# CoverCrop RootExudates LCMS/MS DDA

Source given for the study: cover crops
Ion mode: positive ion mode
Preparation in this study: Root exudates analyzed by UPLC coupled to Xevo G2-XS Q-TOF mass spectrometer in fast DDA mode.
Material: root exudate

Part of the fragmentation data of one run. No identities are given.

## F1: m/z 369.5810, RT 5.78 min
over 30%: m/z 114.092
5 to 30%: m/z 100.112, 148.121, 155.131, 166.121, 182.161, 196.171, 210.148, 210.156, 213.193, 322.242, 326.278
up to 5%: m/z 112.114, 213.206, 343.308

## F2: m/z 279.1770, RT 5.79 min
over 30%: m/z 162.092, 201.047, 261.197
5 to 30%: m/z 134.097, 136.113, 146.101, 161.109, 179.119, 201.057, 243.186, 262.200
up to 5%: m/z 164.107, 173.059, 261.212

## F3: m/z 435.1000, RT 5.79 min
over 30%: m/z 229.048
5 to 30%: m/z 149.025, 171.006, 207.066, 230.053
up to 5%: m/z 114.090

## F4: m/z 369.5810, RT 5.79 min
over 30%: m/z 114.092
5 to 30%: m/z 100.113, 182.158, 196.172, 210.146, 226.189, 266.213, 326.283
up to 5%: m/z 96.087, 112.113, 155.129, 166.124, 210.157, 220.188

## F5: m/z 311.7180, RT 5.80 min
over 30%: m/z 100.112, 114.091, 148.123
5 to 30%: m/z 100.119, 101.116, 110.067, 113.119, 117.150, 126.100, 131.087, 135.044, 138.127, 139.131, 166.123, 166.133, 182.155, 182.162, 196.174, 199.179, 203.148, 211.119, 212.218, 213.194, 213.204, 229.201, 230.160, 265.232, 282.254

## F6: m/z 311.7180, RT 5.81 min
over 30%: m/z 100.115, 114.091, 213.199
5 to 30%: m/z 69.073, 83.088, 83.094, 117.140, 129.067, 135.049, 138.130, 139.115, 147.124, 148.119, 158.095, 166.120, 166.130, 172.156, 181.148, 184.128, 196.167, 196.176, 209.161, 213.098, 213.111, 213.141, 218.158, 230.223, 265.230

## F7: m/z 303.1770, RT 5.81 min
over 30%: m/z 221.129
5 to 30%: m/z 121.040, 139.051, 222.133

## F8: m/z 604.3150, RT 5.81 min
over 30%: m/z 604.335
up to 5%: m/z 603.827, 604.405, 604.444

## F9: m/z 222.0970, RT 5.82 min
over 30%: m/z 207.105
5 to 30%: m/z 165.067, 206.097, 208.110
up to 5%: m/z 220.112

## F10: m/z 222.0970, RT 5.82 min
over 30%: m/z 207.106
5 to 30%: m/z 165.071, 166.081, 206.093, 206.104, 208.111, 220.112
up to 5%: m/z 194.096

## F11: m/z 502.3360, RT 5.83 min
over 30%: m/z 89.062, 103.077, 133.089, 147.103
5 to 30%: m/z 59.048, 101.055, 101.066, 104.083, 114.089, 117.097, 134.094, 144.106, 151.100, 161.119, 163.145, 189.116, 191.133, 205.149, 210.150, 210.165, 227.177, 249.172, 263.195, 268.214, 303.265, 341.224, 429.812, 502.334

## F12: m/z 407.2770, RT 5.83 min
over 30%: m/z 114.092
5 to 30%: m/z 100.114, 131.123, 155.130, 162.122, 166.126, 168.148, 196.167, 209.167, 210.149, 213.198, 222.174, 227.170, 227.183, 228.161, 228.169, 259.150, 259.162, 268.711, 268.723, 309.186, 323.245, 326.284, 333.270, 341.248, 342.246, 397.313
up to 5%: m/z 326.184

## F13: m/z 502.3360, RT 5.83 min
over 30%: m/z 89.060, 103.077, 133.087, 147.102
5 to 30%: m/z 59.050, 59.055, 87.046, 101.056, 101.064, 114.094, 114.102, 115.077, 115.086, 117.092, 131.114, 161.117, 161.125, 175.136, 182.158, 191.132, 196.178, 205.145, 210.151, 219.159, 249.171, 266.228, 268.213, 404.192

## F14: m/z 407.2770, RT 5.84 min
over 30%: m/z 114.091
5 to 30%: m/z 100.115, 113.080, 128.073, 128.081, 155.130, 155.142, 182.119, 196.170, 209.166, 210.150, 211.153, 212.175, 213.178, 213.191, 213.199, 220.184, 227.181, 228.165, 259.154, 268.213, 270.155, 276.728, 309.181, 407.282
up to 5%: m/z 96.084, 100.110, 384.253

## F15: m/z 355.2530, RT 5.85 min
over 30%: m/z 100.113, 114.092, 166.127, 209.168, 210.157, 227.170, 257.167
5 to 30%: m/z 83.085, 112.112, 115.096, 121.104, 138.129, 139.116, 147.125, 148.124, 166.120, 169.148, 175.155, 182.149, 182.160, 183.147, 196.170, 210.147, 213.198, 227.184, 266.209, 266.221, 343.309

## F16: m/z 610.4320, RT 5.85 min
over 30%: m/z 341.246, 537.912, 538.418, 601.449, 601.947
5 to 30%: m/z 114.089, 114.097, 209.169, 227.176, 340.255, 361.320, 381.305, 397.288, 397.300, 397.312, 409.335, 415.833, 454.334, 467.324, 481.377, 481.866, 488.368, 537.938, 538.937, 560.756, 601.427, 602.397, 602.440

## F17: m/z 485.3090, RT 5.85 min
over 30%: m/z 307.099, 337.111, 367.123, 397.133, 427.143, 457.155
5 to 30%: m/z 87.047, 89.058, 89.065, 103.072, 103.080, 114.093, 133.087, 147.103, 215.055, 247.079, 275.077, 277.095, 305.079, 305.092, 335.094, 335.111, 365.105, 395.119, 425.121, 425.137, 455.138, 485.303

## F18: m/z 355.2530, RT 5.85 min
over 30%: m/z 100.114, 112.115, 114.089, 114.097, 138.129, 166.124, 209.162, 210.149, 257.172, 265.229, 266.213
5 to 30%: m/z 93.073, 117.072, 121.102, 139.113, 182.158, 196.173, 196.182, 209.173, 211.152, 226.192, 228.176, 257.161, 273.134, 273.159, 283.235, 343.303, 343.318

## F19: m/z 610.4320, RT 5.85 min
over 30%: m/z 114.092, 210.152, 228.158, 341.251, 454.337, 481.888, 482.392, 488.867, 537.914, 538.421, 538.925, 601.457, 601.943
5 to 30%: m/z 209.169, 266.215, 276.736, 331.749, 355.229, 410.312, 425.834, 446.353, 451.316, 467.330, 481.871, 510.879, 537.895, 545.404, 601.971

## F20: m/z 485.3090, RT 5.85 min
over 30%: m/z 335.098, 337.111, 367.124, 395.116, 397.133, 427.142, 457.154
5 to 30%: m/z 89.060, 103.075, 114.092, 133.087, 147.105, 245.064, 247.075, 275.075, 277.093, 305.084, 307.099, 307.112, 365.108, 425.129, 426.138, 455.137, 456.139
up to 5%: m/z 217.079, 396.131

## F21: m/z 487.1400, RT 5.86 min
over 30%: m/z 307.100, 337.111, 367.121, 397.132, 427.143, 457.153
5 to 30%: m/z 217.068, 247.078, 277.090, 368.126, 398.137, 428.148, 458.158

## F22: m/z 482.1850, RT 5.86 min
over 30%: m/z 103.038, 105.054, 105.060, 135.066
5 to 30%: m/z 75.045, 100.114, 103.046, 114.092, 121.048, 123.066, 133.047, 165.077, 196.172, 209.168, 210.150, 268.217
up to 5%: m/z 75.050, 91.048, 106.058, 133.054, 136.069, 228.184

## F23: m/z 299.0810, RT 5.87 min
over 30%: m/z 107.084, 114.091, 211.070, 281.221, 282.223, 282.232
5 to 30%: m/z 83.087, 100.108, 110.064, 112.108, 113.110, 114.099, 129.118, 131.089, 137.100, 139.132, 139.141, 146.023, 148.121, 176.086, 178.126, 198.145, 200.017, 218.163, 223.071, 226.189, 228.177, 234.115

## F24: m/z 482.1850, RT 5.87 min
over 30%: m/z 105.055, 135.065
5 to 30%: m/z 75.045, 103.038, 103.045, 114.092, 151.064
up to 5%: m/z 121.050, 210.151, 268.215

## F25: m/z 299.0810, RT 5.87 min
over 30%: m/z 100.113, 114.089, 114.100, 115.102, 137.099
5 to 30%: m/z 95.090, 96.083, 96.090, 97.067, 112.111, 117.147, 128.064, 151.041, 172.862, 175.095, 182.166, 185.090, 211.058, 212.221, 213.198, 220.180, 231.160, 241.086, 245.173, 271.089, 282.145, 282.224, 282.244

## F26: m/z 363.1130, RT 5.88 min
over 30%: m/z 79.054, 100.111, 112.114, 114.091, 119.086, 120.092, 188.145, 207.066, 213.209, 217.108, 228.153, 257.176, 281.111, 281.187
5 to 30%: m/z 91.053, 94.068, 110.099, 122.084, 136.114, 180.097, 190.084, 206.161, 209.168, 233.119, 257.228, 282.147, 301.256, 317.092

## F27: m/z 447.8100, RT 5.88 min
over 30%: m/z 114.093, 210.150
5 to 30%: m/z 100.113, 112.111, 182.156, 184.171, 196.171, 209.165, 213.196, 220.185, 227.177, 228.163, 266.216, 268.213, 268.221, 268.714, 276.725, 276.734, 277.229, 283.247, 308.273, 318.757, 324.747, 326.282, 333.268, 343.315, 435.337, 439.374

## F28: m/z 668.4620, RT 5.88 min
over 30%: m/z 314.285, 424.319, 650.483, 651.484
5 to 30%: m/z 172.143, 184.174, 198.151, 210.148, 227.183, 228.166, 242.144, 297.261, 316.181, 336.227, 337.216, 341.244, 355.219, 358.268, 455.347, 468.313, 523.429, 524.430, 537.407, 563.395, 581.402, 626.860, 650.511, 651.507

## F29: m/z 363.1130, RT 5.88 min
over 30%: m/z 98.098, 100.115, 112.113, 114.089, 114.098, 119.085, 181.088, 182.154, 264.162, 343.325, 346.258
5 to 30%: m/z 91.052, 91.061, 109.105, 120.085, 149.027, 155.116, 188.094, 210.158, 220.103, 232.097, 249.151, 258.173, 263.210, 282.146, 303.211, 344.722, 346.164

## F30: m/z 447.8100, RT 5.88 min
over 30%: m/z 114.092
5 to 30%: m/z 100.116, 112.113, 145.133, 182.157, 184.169, 196.171, 201.197, 209.167, 210.149, 212.175, 213.196, 220.181, 220.191, 227.175, 228.164, 262.215, 265.233, 266.213, 268.722, 276.725, 277.225, 277.237, 284.219, 322.251, 323.234, 341.260, 439.369

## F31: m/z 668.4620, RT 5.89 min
over 30%: m/z 316.174, 424.324, 471.365, 650.486
5 to 30%: m/z 114.089, 184.167, 210.154, 297.259, 311.232, 314.278, 316.192, 323.260, 341.246, 355.224, 381.808, 403.807, 425.322, 427.363, 454.322, 454.344, 467.342, 523.421, 529.329, 580.769, 601.943, 626.351, 650.348, 651.490

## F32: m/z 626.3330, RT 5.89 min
over 30%: m/z 626.351
up to 5%: m/z 625.372, 625.927, 626.456

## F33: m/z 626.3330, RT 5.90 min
over 30%: m/z 375.194, 515.243, 555.913

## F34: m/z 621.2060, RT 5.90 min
over 30%: m/z 114.091, 133.085, 210.152, 436.322, 501.379, 549.408, 549.897, 557.915, 612.930, 613.438
5 to 30%: m/z 492.857, 592.230, 612.963

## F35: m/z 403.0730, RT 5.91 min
over 30%: m/z 149.023, 207.065, 229.048
5 to 30%: m/z 114.092, 171.007, 208.072, 229.104, 230.058, 239.160, 287.143, 331.210
up to 5%: m/z 150.028, 215.132, 273.173

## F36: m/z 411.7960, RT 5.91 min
over 30%: m/z 114.091
5 to 30%: m/z 100.108, 100.115, 105.036, 112.116, 114.099, 115.095, 148.124, 166.121, 166.128, 196.171, 209.167, 209.179, 210.146, 210.155, 213.196, 220.187, 226.197, 227.180, 265.224, 266.214, 291.080, 291.089, 322.253, 323.241, 378.310, 396.329, 397.310

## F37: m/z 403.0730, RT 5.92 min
over 30%: m/z 149.024, 207.066, 229.047, 229.056
5 to 30%: m/z 114.092, 171.005, 208.068, 229.103, 230.052, 287.149, 331.214, 345.194
up to 5%: m/z 171.013, 191.157

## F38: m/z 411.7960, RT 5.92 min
over 30%: m/z 114.093
5 to 30%: m/z 100.112, 100.118, 105.036, 148.120, 166.122, 196.170, 196.181, 210.152, 212.172, 213.197, 220.187, 265.226, 266.216, 267.216, 268.219, 282.256, 322.250, 397.304
up to 5%: m/z 138.128, 209.167, 227.180, 228.172, 265.237, 291.087, 300.271, 340.247, 340.263

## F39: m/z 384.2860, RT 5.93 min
over 30%: m/z 100.112, 114.092, 166.123, 184.171, 201.197, 265.229, 266.212
5 to 30%: m/z 83.087, 117.140, 121.107, 138.129, 141.115, 155.119, 182.156, 209.167, 210.149, 249.184, 267.219, 282.258, 283.238, 283.249, 284.225, 300.264
up to 5%: m/z 148.123, 165.092, 169.145, 185.174, 326.280

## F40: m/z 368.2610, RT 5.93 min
over 30%: m/z 100.114, 114.093, 213.199
5 to 30%: m/z 83.086, 96.082, 112.115, 115.093, 117.141, 126.089, 138.130, 155.127, 155.138, 166.126, 182.149, 182.160, 196.169, 209.162, 210.149, 226.192, 230.223, 256.736, 265.224, 266.212, 304.759, 322.255, 326.286, 339.294, 343.312

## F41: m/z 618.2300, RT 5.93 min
over 30%: m/z 121.050, 151.061, 181.071, 211.082, 241.093
5 to 30%: m/z 91.041, 122.053, 169.073, 199.083, 229.097
up to 5%: m/z 79.044, 109.049, 182.077, 551.349

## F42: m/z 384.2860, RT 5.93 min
over 30%: m/z 100.112, 114.092, 166.123, 184.170, 201.197, 265.228, 266.215, 283.238, 300.263
5 to 30%: m/z 83.088, 101.116, 109.067, 117.145, 121.098, 138.131, 165.097, 182.157, 202.200, 209.167, 210.145, 210.155, 213.181, 227.184, 267.214, 284.216, 284.245, 301.269, 326.277

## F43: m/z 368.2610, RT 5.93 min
over 30%: m/z 100.113, 114.093, 213.199
5 to 30%: m/z 83.085, 112.108, 112.116, 117.137, 126.093, 155.130, 196.163, 196.173, 210.148, 227.189, 230.224, 251.171, 256.734, 257.225, 265.233, 266.208, 276.730, 282.275, 304.758, 326.284, 343.309
up to 5%: m/z 96.079, 166.125, 182.155, 282.258

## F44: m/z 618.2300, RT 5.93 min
over 30%: m/z 121.051, 151.061, 181.073, 211.083, 241.092
5 to 30%: m/z 61.035, 91.039, 126.098, 139.059, 182.085, 199.076, 199.086, 229.096, 241.103, 242.100, 506.951, 609.936
up to 5%: m/z 152.062, 169.068, 519.291, 536.427, 545.935, 551.340, 582.256, 609.894

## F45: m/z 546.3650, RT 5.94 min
over 30%: m/z 89.061, 103.075, 114.094, 133.086, 147.101, 191.130, 546.370
5 to 30%: m/z 59.051, 100.113, 101.059, 103.081, 116.086, 117.096, 133.099, 161.117, 177.114, 205.141, 210.151, 245.190, 263.202, 296.748, 309.223, 324.766, 341.241, 361.302, 474.861, 506.235, 537.432

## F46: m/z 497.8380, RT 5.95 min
over 30%: m/z 114.092, 228.163
5 to 30%: m/z 100.114, 103.040, 166.124, 196.172, 209.167, 210.147, 210.156, 211.155, 227.175, 228.154, 245.198, 265.231, 266.209, 268.213, 268.725, 279.207, 296.250, 297.253, 303.247, 322.250, 341.247, 352.788, 361.306, 395.193, 416.321, 491.398

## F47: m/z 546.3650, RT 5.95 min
over 30%: m/z 89.061, 103.075, 133.088, 147.103, 546.362
5 to 30%: m/z 89.069, 101.060, 103.081, 114.090, 114.097, 115.079, 161.118, 177.113, 191.130, 205.155, 210.151, 228.164, 268.212, 352.797, 360.276, 361.299, 417.840, 424.838, 465.854, 481.394, 481.858, 509.381, 538.380

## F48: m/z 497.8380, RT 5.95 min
over 30%: m/z 114.092, 228.161
5 to 30%: m/z 87.047, 100.114, 165.094, 196.170, 209.173, 210.149, 212.173, 213.204, 227.182, 245.187, 266.216, 268.216, 276.728, 283.242, 322.251, 326.285, 341.244, 352.789, 353.290, 358.267, 378.311, 395.193, 398.317, 413.204, 416.319, 425.827

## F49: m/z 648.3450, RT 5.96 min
over 30%: m/z 314.259

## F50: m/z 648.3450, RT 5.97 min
over 30%: m/z 114.089, 282.142, 317.974, 410.858, 440.241, 444.852, 523.736, 532.771, 601.425, 627.437

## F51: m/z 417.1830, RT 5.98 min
over 30%: m/z 317.158
5 to 30%: m/z 215.094, 218.129, 259.116, 259.160, 273.133, 318.164, 331.175
up to 5%: m/z 245.140, 259.149
